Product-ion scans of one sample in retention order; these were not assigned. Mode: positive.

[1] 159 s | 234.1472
strong (>30%): 217.107 173.081 218.112
medium (5-30%): 155.071 219.113 129.053 199.096 208.055 154.971 173.006 200.096 95.087 159.042 189.777 145.021 174.083 113.059 120.056 125.094 151.032 208.119 195.109

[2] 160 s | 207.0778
strong (>30%): 175.039 147.045 119.049
medium (5-30%): 192.042 176.043 157.037 179.073 148.049
weak (<5%): 121.030 104.026 163.112 127.113 120.051 132.018 139.111 133.097 150.028 189.055 107.051 123.076 147.085 163.051

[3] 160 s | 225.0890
strong (>30%): 207.065 175.039
medium (5-30%): 208.069 147.044 192.042 119.049 149.023 176.043
weak (<5%): 121.029 193.051 104.025 118.043 105.033 157.042 181.083

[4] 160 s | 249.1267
strong (>30%): 187.079 129.068 115.053 159.079 189.092 128.063 188.078 221.114 231.103 207.071 218.099 132.056 181.070 181.090 105.073 141.070 162.063 178.063 185.101 95.050 160.087 204.075

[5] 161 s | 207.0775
strong (>30%): 175.039 147.044
medium (5-30%): 119.049 192.041 176.043 149.022 179.074 157.041 193.048 121.027 123.082 120.051 134.039 133.027 191.141 91.054
weak (<5%): 117.034 135.046 177.040 147.078 178.090 189.137

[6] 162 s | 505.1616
strong (>30%): 503.300 265.167 291.122 142.062 466.445 282.173 191.083 335.011 371.228 459.319 148.065 298.099 240.029 503.222 176.043 279.136 132.096 146.115 147.041 199.181 330.163 390.102

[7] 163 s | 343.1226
strong (>30%): 163.075 181.050
medium (5-30%): 105.033 164.079 325.093 153.059 199.057 115.055 213.159 132.101 145.048 323.024 305.009 183.111
weak (<5%): 182.051 341.192 341.112 163.106 201.060 213.100 139.076 97.032

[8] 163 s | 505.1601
strong (>30%): 133.086 221.137 503.303 179.035 207.069 347.096 348.121 411.112 481.312 225.087 208.070 179.107 265.162 266.088 149.086 190.092 291.039 416.730 432.048 134.103 502.151 111.037

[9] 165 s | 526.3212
strong (>30%): 267.156 181.051 283.154 365.141 250.082 207.070 307.111 476.222 511.186 523.268 182.078 424.244 110.075 295.144 493.086 175.075 269.084 300.094 218.081 241.076 265.136 321.025

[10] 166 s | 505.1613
strong (>30%): 133.085 147.046 265.103 207.063 225.075 283.148 359.199 212.150 263.103 453.246 209.187 265.140 115.061 363.135 133.069 351.076 227.164 247.097 267.156 349.112 369.128 91.055

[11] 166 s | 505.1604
strong (>30%): 265.145 267.161 209.152 147.042 191.142 420.167 487.776 207.069 305.112 503.308 97.040 239.017 120.075 225.164 261.145 281.144 143.124 169.061 181.059 191.073 233.124 269.169

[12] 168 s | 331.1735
strong (>30%): 149.059 287.126 151.076 105.034
medium (5-30%): 137.059 313.143 189.091 281.115 129.051 209.061 221.066 183.076 255.097 288.135 286.123 254.093 285.111 169.067 216.151 191.106 184.048 302.098

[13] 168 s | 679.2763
strong (>30%): 365.134 337.105 366.137
medium (5-30%): 338.108 185.069 286.115 279.083 265.069 336.184 327.134 442.074 556.199 563.915 269.077 390.197 417.122 419.137
weak (<5%): 222.066 397.179 399.655 449.166 469.125

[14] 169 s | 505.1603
strong (>30%): 432.101 502.121 345.102 503.136 203.101 279.095 181.048 248.092 182.056 297.162 486.236 401.111 503.188 110.069 133.101 149.057 280.140 387.206 415.704 453.252 454.271 147.045

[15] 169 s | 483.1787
strong (>30%): 181.049
medium (5-30%): 343.100 231.065 199.061 283.079 182.051 325.094 203.067 123.039 171.066 241.069
weak (<5%): 214.107 232.066 151.038 127.036 152.064 267.186 313.096 325.168 382.133 283.155 139.076

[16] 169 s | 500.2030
strong (>30%): 181.049 343.099
medium (5-30%): 325.092 337.107 182.056 209.155 199.061 153.056 167.069 344.105 340.176 451.250 479.251 237.081 389.133 416.454 123.045 279.060 347.112 140.053 197.091 368.120

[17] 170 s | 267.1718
strong (>30%): 249.112
medium (5-30%): 265.138 161.059 115.053 128.063 144.059 171.041 250.117 231.099 189.060 111.118 205.090 117.075 129.068 206.090 141.068 145.063 177.048 159.077 176.943 186.062 199.061

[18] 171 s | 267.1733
strong (>30%): 249.113 265.139 162.988 247.089 128.061 203.070
medium (5-30%): 111.994 244.165 182.103 191.109 213.110 109.092 110.052 115.051 250.129 117.064 127.077 206.070 135.084 146.076 165.088 169.105

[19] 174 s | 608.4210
strong (>30%): 267.157 591.358 268.161
medium (5-30%): 133.087 177.112 592.360 593.363 544.064 353.215 543.188 543.295 175.141 525.982 220.838 227.170 327.085 464.258 161.135 239.060 269.126 309.194 543.546

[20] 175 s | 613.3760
strong (>30%): 267.156 209.051 207.124 268.157 588.289 227.061 573.054 443.189 285.201 544.069
medium (5-30%): 139.085 212.020 557.661 131.081 133.062 229.077 564.302 609.679 366.136 441.121 543.754 181.054

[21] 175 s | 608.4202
strong (>30%): 267.157
medium (5-30%): 365.135 591.360 268.159 269.155 605.994 543.803 593.357 543.336 544.064 181.044 314.081 591.051 366.146 110.081 123.048 246.070 258.039 543.540 245.073 345.148 367.197

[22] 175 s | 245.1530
strong (>30%): 189.111 171.101 125.095 227.126 153.090 219.090 237.099
medium (5-30%): 189.006 192.046 172.102 216.048 167.110 165.060 165.129 97.106 141.095 143.093 169.123 173.100 126.103 190.114 95.081

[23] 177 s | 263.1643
strong (>30%): 227.129 245.138 189.111 171.101 125.094
medium (5-30%): 209.152 115.054 143.106 190.063 173.059 153.090 227.164 228.129 147.042 235.062 205.085 261.105 191.143 126.099 144.077 197.119 109.104

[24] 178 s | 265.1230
strong (>30%): 205.087 173.060 217.086 190.061 189.109 227.128 245.138
medium (5-30%): 145.065 203.069 171.103 218.087 249.148 206.089 235.099 175.067 209.114 174.062 263.127 131.047 235.063 246.143 179.004

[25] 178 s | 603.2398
strong (>30%): 365.136 596.341 161.069 257.104 167.070 247.085 337.097 494.699 251.152 594.290 223.134 135.014 284.030 363.140 462.255 585.525 140.046 251.108 277.094 325.168 325.211 337.161

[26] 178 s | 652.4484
strong (>30%): 337.104 635.384 338.111 636.390
medium (5-30%): 177.116 265.164 221.139 307.152 365.133 393.196 309.167 418.176 136.077 353.061 561.161 293.068 299.127 650.259 265.103 290.074 650.503 169.970

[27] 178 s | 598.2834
strong (>30%): 265.106 401.161 205.086 266.116
medium (5-30%): 402.169 235.094 167.068 107.050 145.068 181.049 236.096 315.090 267.110 353.116 419.198 247.097 190.063 271.100 173.062 340.132 419.163 424.113

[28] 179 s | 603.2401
strong (>30%): 217.076 261.112 600.670 291.120 197.083 520.679 600.894 365.137 404.495 425.118 546.809 167.071 543.314 278.117 284.064 484.112 100.856 141.088 186.044 205.086 215.077 235.068

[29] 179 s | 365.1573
strong (>30%): 236.140 363.195 148.051
medium (5-30%): 130.048 119.084 165.055 349.227 109.064 228.067 218.129 251.086 327.168 173.027 188.083 262.117 273.182 362.685 127.041 175.078 177.075 192.082 203.073

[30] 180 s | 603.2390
strong (>30%): 415.162 245.071 416.164 227.058
medium (5-30%): 209.049 319.115 173.060 263.082 600.673 417.179 145.066 600.186 265.109 217.084 235.098 261.116 266.113 337.107 289.106 401.167 315.086 197.081

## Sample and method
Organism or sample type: Homo sapiens
Instrument: maXis
Study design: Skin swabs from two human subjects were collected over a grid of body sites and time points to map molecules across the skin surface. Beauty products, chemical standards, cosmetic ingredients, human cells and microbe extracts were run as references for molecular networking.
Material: skin swab
Data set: Topobiographical molecular analysis of human skin
MassIVE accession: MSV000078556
